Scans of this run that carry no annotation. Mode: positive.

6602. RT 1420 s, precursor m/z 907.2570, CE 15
73.047(12.1), 147.066(12.6), 207.032(46.1), 209.764(9.6), 221.085(64.9), 222.082(11.2), 223.078(15.3), 266.997(22.4), 281.051(77.9), 282.050(30.4), 285.008(10.8), 328.964(8.9), 341.016(88.2), 342.020(15.5), 343.013(29.2), 355.068(100.0), 356.063(14.7), 356.072(20.7), 357.064(27.5), 359.031(10.0), 400.982(15.3), 415.036(12.3), 429.069(9.1), 429.087(66.0), 430.089(46.6), 431.087(27.6), 432.082(17.1), 907.251(43.6)

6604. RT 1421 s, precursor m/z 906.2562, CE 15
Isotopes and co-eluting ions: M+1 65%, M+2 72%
73.047(13.3), 207.030(9.0), 207.035(14.2), 208.033(6.8), 221.084(75.2), 223.083(7.3), 266.995(16.5), 267.001(15.6), 267.996(11.3), 281.050(51.8), 295.105(7.4), 326.968(8.7), 341.018(62.0), 342.021(7.8), 343.016(14.0), 352.257(7.1), 355.069(100.0), 356.073(27.2), 357.066(17.4), 357.078(7.1), 400.980(11.2), 429.088(78.3), 430.086(38.3), 431.089(8.5), 432.082(7.2), 499.389(7.3), 543.335(8.2), 906.259(46.7)

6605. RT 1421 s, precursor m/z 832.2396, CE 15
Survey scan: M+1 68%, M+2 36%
147.067(10.1), 207.033(16.8), 221.084(38.9), 266.999(17.5), 268.003(9.8), 268.995(6.7), 281.050(55.2), 282.053(8.9), 283.048(11.0), 326.962(8.7), 326.968(6.4), 327.967(5.6), 341.016(21.2), 342.020(7.0), 343.013(8.3), 355.069(100.0), 356.066(24.6), 356.078(14.3), 357.066(19.0), 400.982(6.3), 402.986(4.9), 415.034(9.2), 417.039(5.4), 429.086(10.8), 480.253(6.0), 717.592(5.2), 832.236(27.7), 832.252(13.9)

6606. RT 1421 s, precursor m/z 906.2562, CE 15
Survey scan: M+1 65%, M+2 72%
147.067(13.7), 207.032(50.6), 221.078(8.7), 221.086(62.9), 222.087(30.1), 266.999(13.5), 281.051(83.9), 282.047(11.4), 283.045(10.2), 326.972(13.1), 341.016(84.4), 341.024(16.7), 342.015(39.0), 343.013(20.1), 355.069(100.0), 356.060(8.8), 356.069(30.8), 357.067(31.9), 359.027(7.9), 369.122(9.6), 400.985(10.9), 415.033(10.6), 429.088(76.3), 430.090(31.7), 431.076(9.0), 442.716(8.9), 475.002(9.1), 906.250(25.8)

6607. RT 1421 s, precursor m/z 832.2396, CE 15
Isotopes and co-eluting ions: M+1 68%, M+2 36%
73.047(12.0), 147.065(17.3), 207.033(23.5), 209.031(6.6), 221.083(40.6), 222.080(5.5), 222.088(12.3), 266.998(26.4), 281.050(66.2), 281.059(13.0), 282.049(6.7), 282.058(6.2), 283.051(4.7), 326.965(11.4), 341.015(25.0), 342.014(6.5), 343.018(4.1), 355.069(100.0), 356.068(22.5), 357.069(14.5), 400.982(10.0), 415.032(15.4), 429.087(6.5), 430.093(6.1), 503.106(13.4), 504.109(4.3), 505.105(4.0), 832.240(12.7)

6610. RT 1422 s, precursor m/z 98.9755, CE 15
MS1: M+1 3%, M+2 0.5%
50.063(83.8), 54.051(67.6), 56.947(53.3), 79.071(81.1), 93.124(100.0), 94.932(70.3)

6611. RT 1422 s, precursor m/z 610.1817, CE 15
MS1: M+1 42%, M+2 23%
73.048(17.6), 147.065(25.9), 207.035(12.8), 221.083(38.3), 222.082(7.0), 223.085(6.6), 250.971(6.6), 266.998(54.3), 267.999(28.6), 268.996(7.1), 281.051(46.0), 282.050(36.7), 283.051(15.3), 304.305(5.4), 325.195(6.4), 326.964(12.1), 329.968(6.8), 355.070(100.0), 356.065(13.9), 356.073(9.1), 357.063(10.5), 357.070(23.4), 400.983(39.1), 401.993(6.6), 461.224(7.8), 555.992(6.3), 560.652(5.4), 610.189(9.2)

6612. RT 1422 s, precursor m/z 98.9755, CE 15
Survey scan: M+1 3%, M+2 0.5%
80.622(100.0)

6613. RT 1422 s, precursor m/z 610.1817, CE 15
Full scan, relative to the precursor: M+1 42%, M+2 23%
73.047(17.4), 133.014(7.3), 147.067(20.3), 157.030(4.7), 207.031(4.7), 221.078(13.7), 221.083(33.5), 222.084(11.0), 257.185(4.4), 265.025(5.1), 266.998(52.6), 267.998(6.5), 281.046(11.8), 281.051(34.2), 282.055(9.7), 283.052(5.5), 299.058(5.5), 326.960(12.9), 355.070(100.0), 356.073(11.0), 357.064(8.7), 357.073(7.2), 400.983(18.9), 401.981(11.8), 402.981(7.9), 513.517(5.4), 555.204(5.1), 610.184(20.8)

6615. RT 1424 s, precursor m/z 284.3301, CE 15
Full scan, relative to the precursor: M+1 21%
109.067(3.4), 109.076(19.2), 116.933(2.9), 161.043(4.6), 179.006(5.5), 184.038(5.7), 184.169(3.8), 186.182(8.0), 187.042(3.4), 204.980(6.3), 209.008(6.3), 226.110(3.8), 228.158(3.8), 237.199(4.2), 244.177(2.9), 251.969(5.1), 254.118(4.0), 267.092(4.4), 268.041(2.9), 284.329(100.0)

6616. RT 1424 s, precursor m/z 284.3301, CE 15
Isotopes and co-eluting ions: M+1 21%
86.991(4.0), 110.059(2.7), 111.082(2.5), 116.932(4.4), 117.071(2.1), 132.076(2.5), 139.126(3.5), 144.091(2.1), 145.874(2.1), 149.034(2.7), 178.962(4.6), 184.953(6.5), 186.970(2.0), 195.090(3.6), 198.093(3.0), 201.226(1.7), 204.984(2.5), 209.003(3.5), 229.105(2.9), 250.961(2.1), 250.967(3.1), 252.104(5.5), 266.282(3.5), 268.053(2.6), 268.306(6.2), 280.927(3.2), 284.332(100.0)

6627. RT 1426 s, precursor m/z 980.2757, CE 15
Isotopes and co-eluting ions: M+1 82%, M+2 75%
73.048(17.6), 147.066(21.6), 207.032(18.0), 221.085(42.3), 222.084(20.6), 281.052(100.0), 282.050(43.5), 283.047(7.6), 283.055(8.7), 295.104(9.8), 341.018(46.7), 342.015(18.4), 343.019(8.7), 355.070(53.6), 356.070(18.8), 357.070(9.5), 415.041(18.6), 416.037(12.5), 429.079(17.8), 429.091(49.5), 430.091(21.9), 431.086(17.1), 503.095(8.8), 503.113(8.3), 702.378(7.8), 906.263(7.5), 965.919(11.4), 980.278(57.5)

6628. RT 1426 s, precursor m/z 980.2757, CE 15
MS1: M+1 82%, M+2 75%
73.047(6.3), 147.066(17.0), 207.032(46.3), 208.036(7.2), 221.084(42.5), 222.083(7.8), 266.999(8.0), 281.051(100.0), 282.052(28.3), 283.046(14.7), 318.001(5.9), 341.018(66.6), 342.018(20.4), 343.009(4.7), 355.062(7.1), 355.070(17.6), 356.068(23.5), 369.121(7.9), 415.039(8.2), 417.035(9.0), 429.089(44.4), 430.088(14.7), 503.105(14.1), 505.107(5.8), 506.105(5.8), 563.082(6.9), 723.011(6.3), 980.272(50.8)

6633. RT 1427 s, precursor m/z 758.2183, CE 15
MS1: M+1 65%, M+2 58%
73.047(7.5), 147.065(16.4), 207.031(12.2), 221.083(20.3), 222.085(5.5), 266.999(6.3), 281.051(100.0), 282.052(25.3), 283.043(7.1), 283.052(5.6), 324.980(3.9), 324.987(3.1), 326.964(6.7), 326.977(2.8), 328.960(4.4), 341.017(37.8), 342.017(13.5), 343.013(3.9), 355.068(11.1), 356.068(10.3), 415.039(15.1), 429.084(10.9), 430.086(3.6), 431.081(4.2), 503.106(17.6), 504.109(5.9), 505.103(5.7), 758.223(17.6)

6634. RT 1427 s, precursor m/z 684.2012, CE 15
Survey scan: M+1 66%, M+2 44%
73.047(7.3), 147.064(9.9), 147.068(5.2), 207.032(38.0), 208.035(7.4), 221.085(22.8), 222.083(4.7), 266.998(18.4), 267.999(4.9), 281.050(14.4), 282.050(6.4), 324.985(8.2), 341.017(100.0), 342.016(15.2), 342.026(4.8), 343.009(4.4), 343.019(11.1), 355.070(37.8), 356.071(17.9), 400.984(11.9), 402.981(7.8), 429.087(52.9), 429.687(4.7), 430.086(23.9), 431.084(11.6), 431.093(4.3), 432.089(4.2), 684.195(16.8)

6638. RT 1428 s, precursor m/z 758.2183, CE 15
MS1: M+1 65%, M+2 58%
73.047(7.6), 147.066(10.3), 207.030(9.0), 207.035(7.1), 208.032(5.5), 221.082(12.2), 221.088(7.5), 222.085(13.2), 265.020(5.0), 266.999(13.2), 281.051(100.0), 282.051(20.2), 283.048(10.6), 326.963(6.0), 327.964(5.4), 341.019(43.2), 342.020(18.0), 343.015(8.9), 355.069(16.0), 356.069(6.0), 415.037(16.1), 416.035(6.5), 429.091(10.4), 430.086(8.9), 503.100(6.6), 503.108(10.1), 504.111(5.5), 758.221(29.8)

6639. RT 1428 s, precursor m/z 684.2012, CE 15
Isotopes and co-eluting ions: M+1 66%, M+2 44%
73.047(11.7), 147.066(15.4), 207.033(35.9), 221.083(28.9), 222.082(8.2), 223.082(9.8), 266.995(8.5), 267.000(23.6), 267.998(4.0), 268.997(7.2), 281.052(21.6), 282.056(5.0), 325.981(5.0), 341.017(100.0), 342.017(26.7), 343.013(8.2), 343.022(6.8), 344.019(4.8), 355.069(40.6), 356.068(13.9), 400.981(8.9), 429.084(26.0), 429.093(23.3), 430.088(34.7), 431.087(4.7), 445.839(4.6), 463.547(3.9), 684.209(9.3)

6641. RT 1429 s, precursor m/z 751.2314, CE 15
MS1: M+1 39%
114.891(39.3), 130.999(44.9), 139.912(66.3), 160.124(41.5), 206.780(43.8), 206.806(57.3), 210.201(56.2), 231.114(50.6), 241.050(48.3), 342.706(43.8), 369.186(37.1), 401.227(47.2), 432.781(44.9), 445.783(51.7), 461.810(56.1), 466.240(100.0), 481.421(49.4), 483.940(41.6), 499.573(37.1), 564.785(38.2), 572.461(43.8), 575.726(44.9), 623.223(61.8), 687.186(67.4), 708.553(49.4), 742.011(49.4), 743.851(79.8), 751.223(40.0)

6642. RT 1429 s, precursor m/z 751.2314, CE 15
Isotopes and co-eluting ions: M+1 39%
124.113(8.5), 148.085(11.3), 227.197(11.3), 249.771(100.0), 310.815(8.9), 341.338(14.5), 358.692(11.7), 374.302(23.8), 416.658(12.1), 435.939(19.0), 451.344(11.7), 484.560(14.1), 490.569(8.9), 500.165(11.3), 520.390(12.1), 534.517(8.5), 561.009(8.5), 576.484(10.9), 580.173(10.5), 583.337(11.7), 587.062(27.0), 606.730(12.9), 623.343(10.1), 644.703(14.9), 646.686(9.7), 655.016(12.9), 692.504(9.7), 698.777(9.3)

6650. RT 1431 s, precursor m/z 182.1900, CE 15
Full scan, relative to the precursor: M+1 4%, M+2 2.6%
56.903(41.9), 69.016(80.3), 71.941(31.8), 82.996(34.8), 87.096(28.8), 98.976(100.0), 101.034(31.8), 109.030(24.2), 109.090(40.9), 110.145(22.7), 115.851(51.5), 116.931(25.8), 124.165(74.2), 125.064(49.8), 142.895(43.9), 145.077(42.4), 146.932(39.4), 147.969(22.7), 153.921(25.3), 154.087(45.5), 169.980(27.3), 172.141(22.7), 175.191(31.8), 176.229(34.8)

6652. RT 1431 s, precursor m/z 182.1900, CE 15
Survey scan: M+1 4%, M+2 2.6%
54.905(100.0), 79.054(27.3), 94.066(40.0), 98.975(25.5), 99.042(27.3), 112.073(70.9), 151.115(25.5), 170.026(80.0)

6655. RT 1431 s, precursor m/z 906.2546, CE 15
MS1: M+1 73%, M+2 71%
73.047(17.6), 147.067(7.6), 207.033(50.9), 221.084(61.8), 222.084(18.0), 267.000(42.7), 281.049(48.0), 282.046(12.9), 283.046(6.7), 326.966(15.6), 341.009(21.0), 341.018(96.3), 342.015(30.3), 343.014(27.7), 355.070(72.1), 356.072(17.8), 357.066(19.1), 400.989(10.6), 415.032(12.7), 429.089(100.0), 430.086(36.7), 431.088(16.5), 446.768(6.8), 478.032(10.9), 500.983(7.5), 503.113(7.4), 832.232(8.0), 906.257(49.5)

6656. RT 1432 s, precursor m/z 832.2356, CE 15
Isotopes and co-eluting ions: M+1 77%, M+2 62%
73.048(6.5), 147.067(7.3), 207.031(12.0), 221.085(23.6), 222.087(12.0), 224.082(4.6), 266.997(22.0), 268.001(6.6), 281.051(58.7), 282.050(20.4), 283.045(12.5), 326.965(6.5), 341.017(14.7), 343.012(5.0), 355.070(100.0), 356.058(4.2), 356.071(20.9), 357.065(6.1), 357.074(8.0), 400.981(7.9), 415.034(9.0), 416.038(4.4), 422.656(4.2), 429.086(5.7), 430.085(4.5), 503.107(6.1), 832.230(14.2), 832.247(9.7)

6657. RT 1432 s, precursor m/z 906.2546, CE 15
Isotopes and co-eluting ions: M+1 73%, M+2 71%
73.048(16.5), 207.030(11.7), 207.035(15.3), 208.035(7.2), 221.084(32.7), 222.084(14.4), 223.079(8.3), 266.994(10.1), 267.000(17.8), 281.049(53.8), 282.049(5.7), 283.043(7.9), 341.016(66.2), 342.016(25.8), 343.014(8.0), 355.069(100.0), 356.069(25.3), 356.080(5.8), 357.065(16.5), 400.983(7.8), 415.036(10.2), 429.087(70.0), 430.084(10.8), 430.092(12.4), 431.078(6.9), 431.088(13.6), 710.648(5.3), 906.258(28.0)

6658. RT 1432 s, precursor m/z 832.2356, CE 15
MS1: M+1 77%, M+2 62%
73.047(10.0), 74.051(4.1), 147.066(5.7), 148.068(3.4), 149.062(3.9), 207.032(22.9), 221.084(55.6), 266.997(28.0), 281.051(57.1), 282.049(7.2), 282.056(12.8), 283.047(6.8), 326.966(6.4), 341.017(20.7), 343.014(3.5), 355.070(100.0), 356.070(39.6), 357.067(26.8), 358.073(4.2), 400.982(9.7), 415.039(15.7), 416.028(3.9), 429.084(5.5), 429.100(4.1), 503.103(6.7), 533.416(3.8), 580.121(5.7), 832.238(32.2)

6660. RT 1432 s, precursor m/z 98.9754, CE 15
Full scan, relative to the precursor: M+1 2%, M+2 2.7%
50.957(72.2), 52.989(55.2), 59.891(63.7), 82.058(41.7), 89.006(41.7), 89.021(47.2), 92.975(100.0), 94.878(69.4), 95.928(58.3)

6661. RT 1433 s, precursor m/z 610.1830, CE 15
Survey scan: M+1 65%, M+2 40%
147.066(22.5), 199.096(42.2), 221.082(34.1), 221.087(16.4), 223.078(6.2), 251.958(5.3), 265.022(6.7), 266.994(17.9), 267.000(55.5), 268.003(8.0), 268.994(12.3), 281.049(28.6), 281.054(10.4), 282.047(16.6), 326.970(7.7), 339.045(5.3), 355.069(100.0), 356.068(34.0), 356.077(10.0), 357.069(10.9), 376.208(6.2), 400.983(18.8), 401.981(5.4), 402.984(10.2), 415.038(6.9), 415.764(5.4), 416.033(5.6), 610.183(7.5)

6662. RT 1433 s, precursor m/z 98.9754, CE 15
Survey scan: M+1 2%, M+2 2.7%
61.602(100.0)

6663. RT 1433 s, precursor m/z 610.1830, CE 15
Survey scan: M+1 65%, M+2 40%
120.932(8.1), 147.066(22.6), 207.032(7.3), 221.083(33.2), 222.086(6.6), 223.085(8.4), 265.019(11.7), 266.999(74.1), 267.995(12.6), 268.001(13.2), 268.997(25.0), 281.051(41.2), 282.050(13.9), 283.048(10.4), 283.264(6.2), 286.852(10.0), 326.967(11.0), 355.072(100.0), 356.068(48.7), 357.068(15.0), 358.063(8.3), 400.991(18.6), 402.976(14.7), 402.986(9.6), 492.058(6.9), 492.165(6.0), 514.621(6.1), 610.182(11.9)

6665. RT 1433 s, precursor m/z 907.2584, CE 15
73.046(15.6), 147.066(34.2), 207.034(27.6), 208.033(14.4), 221.083(52.4), 222.084(24.6), 265.021(14.7), 266.998(16.7), 268.002(15.5), 281.051(99.6), 282.052(24.3), 326.966(19.4), 341.018(98.4), 342.013(27.1), 342.022(19.0), 344.017(18.0), 355.069(79.7), 356.067(27.6), 356.078(26.8), 357.062(13.1), 358.069(12.4), 415.036(18.9), 417.035(15.2), 420.076(13.3), 429.088(100.0), 430.089(45.5), 431.090(22.8), 907.249(50.1)

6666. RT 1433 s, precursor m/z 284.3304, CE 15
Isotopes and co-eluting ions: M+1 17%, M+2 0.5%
109.030(8.4), 119.059(6.5), 140.017(6.3), 146.073(7.3), 152.060(8.6), 158.081(9.7), 165.088(14.4), 179.116(5.5), 179.965(4.7), 192.976(8.9), 213.038(4.4), 215.137(4.2), 226.889(3.9), 243.172(4.7), 250.964(6.8), 284.330(100.0)

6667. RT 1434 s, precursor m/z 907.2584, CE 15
73.047(9.0), 147.064(17.0), 147.068(9.0), 148.066(7.2), 207.033(33.1), 221.084(55.5), 222.087(14.7), 266.996(28.3), 281.050(41.8), 282.053(19.8), 283.042(9.3), 283.053(12.2), 341.017(49.0), 342.022(16.3), 343.014(25.6), 355.070(68.3), 356.070(47.6), 357.066(20.6), 376.408(14.7), 400.981(12.4), 429.086(100.0), 430.088(15.4), 431.084(34.2), 432.086(15.8), 475.012(8.7), 882.551(7.8), 907.250(22.8), 907.268(18.1)

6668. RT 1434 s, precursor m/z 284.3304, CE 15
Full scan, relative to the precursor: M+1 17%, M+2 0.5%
106.073(2.3), 131.033(5.0), 172.105(3.8), 180.084(3.1), 184.109(6.4), 187.042(3.8), 208.087(5.8), 227.151(2.8), 231.069(2.8), 240.231(5.4), 242.069(5.9), 269.100(3.5), 269.209(6.1), 284.330(100.0)

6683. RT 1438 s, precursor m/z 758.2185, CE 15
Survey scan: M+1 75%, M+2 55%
73.047(8.2), 147.065(16.3), 149.045(9.1), 207.032(25.8), 221.083(23.3), 222.085(6.2), 225.042(4.2), 266.998(18.5), 281.050(100.0), 282.053(20.6), 283.049(19.2), 324.987(3.1), 326.965(11.0), 327.963(5.5), 341.018(49.9), 342.018(15.0), 343.018(9.1), 355.068(26.1), 415.035(19.6), 416.033(7.0), 429.083(7.5), 429.092(10.4), 430.094(8.3), 431.085(8.7), 503.104(17.4), 504.112(13.6), 505.104(8.1), 758.216(28.2)

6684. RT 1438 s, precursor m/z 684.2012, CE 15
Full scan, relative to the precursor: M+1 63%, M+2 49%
73.046(5.7), 147.065(5.9), 149.044(4.6), 207.027(7.6), 207.031(21.1), 208.032(7.2), 221.084(51.6), 222.085(7.8), 223.077(5.5), 266.998(27.8), 268.002(13.9), 281.051(36.0), 282.052(11.8), 324.989(13.3), 341.017(100.0), 342.017(32.1), 343.014(15.5), 355.067(46.1), 356.070(5.7), 400.987(9.2), 429.087(52.2), 430.084(9.1), 430.091(15.0), 431.079(8.8), 431.089(10.0), 432.086(10.0), 477.006(4.9), 684.196(24.4)

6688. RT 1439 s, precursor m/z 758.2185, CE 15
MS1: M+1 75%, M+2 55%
147.066(18.4), 148.066(4.2), 207.033(22.5), 208.034(5.4), 221.084(21.9), 222.085(9.7), 223.080(5.0), 266.999(9.4), 281.049(100.0), 282.050(26.9), 283.049(9.2), 324.982(4.1), 326.966(16.3), 327.965(5.4), 341.016(49.2), 342.022(7.3), 343.016(9.9), 355.068(17.6), 356.066(5.0), 415.032(16.4), 416.039(5.2), 417.034(7.6), 429.090(13.4), 431.086(5.5), 503.108(13.6), 504.100(6.0), 505.104(6.2), 758.220(22.0)

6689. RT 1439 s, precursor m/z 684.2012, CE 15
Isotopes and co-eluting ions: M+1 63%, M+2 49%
73.046(7.4), 147.066(29.2), 149.046(10.8), 207.032(36.6), 208.032(8.9), 221.083(42.7), 222.083(9.9), 225.040(7.3), 267.000(32.3), 267.994(6.7), 281.053(27.0), 341.017(100.0), 342.019(35.6), 343.012(15.1), 344.021(8.5), 355.071(45.3), 356.072(16.2), 357.072(6.8), 358.070(6.5), 384.408(7.3), 400.988(16.6), 401.981(12.8), 402.977(7.4), 429.086(73.4), 430.084(29.5), 430.093(11.7), 431.087(11.3), 684.201(12.3)

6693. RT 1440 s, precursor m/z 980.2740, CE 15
73.048(13.1), 107.035(8.3), 147.065(25.9), 207.031(40.1), 208.036(9.9), 221.083(51.0), 222.086(10.1), 266.998(18.0), 281.050(100.0), 282.051(32.7), 283.045(13.5), 298.023(9.3), 326.965(15.5), 328.964(8.9), 341.017(72.3), 343.012(10.8), 355.069(64.3), 356.070(15.9), 369.120(8.4), 401.985(14.1), 402.979(10.4), 415.035(23.4), 429.088(54.9), 430.086(20.6), 431.090(28.8), 503.107(29.6), 504.108(10.3), 980.280(36.2)

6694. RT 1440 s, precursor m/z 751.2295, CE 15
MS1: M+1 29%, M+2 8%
112.898(26.5), 184.180(16.2), 274.129(24.8), 298.259(24.8), 319.993(74.4), 327.157(35.0), 344.967(20.5), 354.313(28.2), 401.433(100.0), 402.235(61.5), 412.407(17.1), 467.202(23.1), 489.691(19.7), 511.239(39.3), 532.434(17.9), 549.954(17.9), 558.930(32.5), 560.421(17.1), 566.514(16.2), 576.274(19.7), 608.551(35.0), 622.461(17.1), 644.576(29.9), 650.825(23.1), 679.357(23.1), 688.208(25.6), 724.563(17.9), 731.403(24.8)

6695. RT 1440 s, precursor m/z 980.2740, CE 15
73.048(11.1), 147.066(13.2), 207.030(31.3), 221.085(51.6), 222.086(11.9), 223.079(7.7), 225.040(11.2), 267.001(20.3), 281.051(100.0), 282.049(38.9), 282.056(12.8), 283.045(12.0), 326.968(13.1), 341.019(92.5), 342.016(21.5), 343.014(14.1), 355.064(35.4), 355.074(29.2), 355.087(15.9), 356.068(21.6), 357.058(7.4), 415.040(18.2), 429.089(51.6), 430.083(20.1), 430.091(7.2), 504.106(31.2), 657.869(9.7), 980.269(39.4)

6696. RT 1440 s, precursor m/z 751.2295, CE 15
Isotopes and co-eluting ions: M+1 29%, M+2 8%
63.921(53.9), 67.055(26.4), 96.922(47.2), 139.075(90.3), 169.090(27.8), 227.193(41.7), 262.993(34.7), 327.076(41.7), 373.428(27.8), 398.659(36.1), 410.127(27.8), 435.200(25.0), 446.650(22.2), 486.550(30.6), 503.252(68.1), 528.073(22.2), 535.387(55.6), 559.139(41.7), 620.666(31.9), 676.490(27.8), 678.421(33.3), 687.082(27.8), 693.462(65.3), 694.878(31.9), 695.430(62.5), 702.918(83.3), 716.636(61.1), 751.223(100.0)

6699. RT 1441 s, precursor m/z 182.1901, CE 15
53.008(27.9), 53.977(21.9), 57.078(64.7), 59.036(29.4), 64.072(100.0), 67.034(22.1), 69.942(38.2), 70.942(30.9), 88.900(44.1), 89.004(27.9), 95.061(26.5), 101.978(44.1), 106.049(33.8), 106.129(22.1), 108.131(23.5), 110.972(27.9), 117.049(22.1), 125.159(29.4), 127.085(22.1), 151.099(26.5), 153.019(60.3), 154.091(100.0), 159.939(38.2)

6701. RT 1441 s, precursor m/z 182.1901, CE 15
83.085(34.0), 90.013(100.0), 93.057(61.7), 96.067(44.7), 127.055(38.3), 164.081(89.4), 178.014(31.9), 178.830(57.5), 182.187(68.1)

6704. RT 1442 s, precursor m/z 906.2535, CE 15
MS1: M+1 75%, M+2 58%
73.046(10.2), 207.030(22.4), 207.035(10.7), 208.032(8.0), 221.085(48.6), 222.078(8.3), 266.996(24.6), 268.001(8.0), 281.051(63.7), 282.049(23.3), 282.056(8.2), 283.047(14.3), 341.018(58.8), 342.018(26.0), 343.011(13.9), 343.022(13.9), 355.068(100.0), 356.071(20.0), 357.065(13.7), 400.982(13.2), 415.034(8.4), 429.084(64.6), 430.088(56.2), 431.087(10.5), 598.008(7.5), 659.232(9.7), 906.245(18.7), 906.263(37.5)

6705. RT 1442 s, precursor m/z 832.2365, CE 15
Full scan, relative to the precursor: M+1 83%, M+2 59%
147.064(9.0), 149.044(7.3), 207.034(7.5), 208.034(6.7), 221.085(42.0), 236.965(5.7), 266.996(30.2), 267.998(5.8), 281.049(55.7), 282.044(11.2), 282.053(14.4), 283.049(4.9), 326.968(10.6), 327.963(5.0), 341.017(18.7), 343.013(8.8), 355.069(100.0), 356.068(27.0), 357.064(19.9), 400.984(17.2), 415.034(7.4), 425.510(4.9), 429.085(13.2), 430.098(5.7), 432.077(5.5), 503.102(5.4), 504.112(5.5), 832.234(36.1)

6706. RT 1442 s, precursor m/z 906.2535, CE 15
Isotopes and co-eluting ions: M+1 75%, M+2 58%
73.046(12.1), 147.067(17.9), 207.033(16.4), 221.084(53.7), 222.084(10.0), 233.108(6.3), 266.999(20.1), 281.049(55.5), 281.058(10.4), 282.049(12.0), 283.050(12.5), 300.069(6.6), 326.965(6.4), 341.018(82.9), 342.019(20.2), 343.017(8.8), 355.071(100.0), 356.068(24.3), 357.072(11.5), 400.980(9.9), 429.088(80.3), 430.086(39.3), 430.095(13.5), 431.082(17.9), 431.092(10.5), 503.103(5.7), 906.244(8.5), 906.258(29.5)

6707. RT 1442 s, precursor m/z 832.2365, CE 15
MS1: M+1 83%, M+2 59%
147.066(12.1), 207.033(22.5), 221.084(35.0), 222.084(5.6), 223.081(5.5), 266.999(31.9), 267.998(8.6), 268.994(10.1), 281.052(83.3), 282.052(16.9), 283.042(6.6), 294.326(5.3), 326.963(7.8), 326.968(7.7), 341.013(12.4), 341.020(15.5), 342.015(5.4), 355.069(100.0), 356.068(37.7), 357.064(34.1), 415.034(21.7), 416.032(5.3), 429.087(15.3), 430.086(5.7), 503.103(6.1), 504.106(7.3), 760.896(7.1), 832.237(35.9)

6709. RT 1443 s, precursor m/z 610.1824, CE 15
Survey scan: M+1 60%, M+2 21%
73.048(22.5), 116.917(8.3), 147.065(24.2), 148.074(8.3), 149.047(6.5), 180.073(9.5), 221.082(28.8), 222.083(5.6), 223.083(6.0), 248.989(8.9), 267.000(52.1), 267.999(25.1), 281.051(38.0), 282.045(11.8), 282.059(7.1), 283.169(6.0), 302.352(6.6), 326.963(14.5), 341.023(12.7), 355.070(100.0), 356.068(27.5), 356.078(7.2), 357.070(11.8), 371.101(6.2), 400.984(14.8), 401.983(16.3), 589.360(9.1), 610.182(20.1)

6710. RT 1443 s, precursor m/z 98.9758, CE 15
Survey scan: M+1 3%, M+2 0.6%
60.190(100.0), 66.600(58.0), 77.893(58.0), 91.320(96.7)

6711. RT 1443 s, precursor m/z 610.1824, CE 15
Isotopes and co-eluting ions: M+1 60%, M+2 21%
73.047(20.3), 147.064(9.0), 147.070(7.3), 149.045(11.8), 221.078(10.2), 221.086(36.9), 222.086(8.3), 248.029(9.4), 266.012(7.1), 266.022(7.0), 266.999(81.0), 267.022(9.1), 268.000(21.0), 268.994(8.2), 281.050(78.3), 282.046(7.5), 282.055(25.5), 326.958(12.4), 355.069(100.0), 356.070(15.3), 356.075(7.5), 357.063(8.0), 357.071(9.2), 358.059(7.9), 400.989(11.6), 415.034(12.7), 489.056(7.8), 610.183(9.8)

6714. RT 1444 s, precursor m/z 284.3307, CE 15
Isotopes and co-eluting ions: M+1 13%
63.976(6.6), 67.910(6.4), 89.024(6.0), 92.956(6.8), 104.989(7.0), 113.095(4.8), 116.932(11.2), 121.885(5.4), 151.064(9.2), 156.180(6.4), 169.107(6.0), 203.163(12.6), 204.983(7.0), 209.806(4.8), 216.069(5.6), 216.251(7.6), 217.270(5.0), 225.028(5.6), 237.093(4.8), 240.084(7.0), 244.848(5.4), 244.975(5.4), 248.177(7.0), 251.969(5.6), 252.948(6.6), 260.068(5.0), 269.062(4.8), 284.330(100.0)

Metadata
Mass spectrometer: Waters SYNAPT G2-S
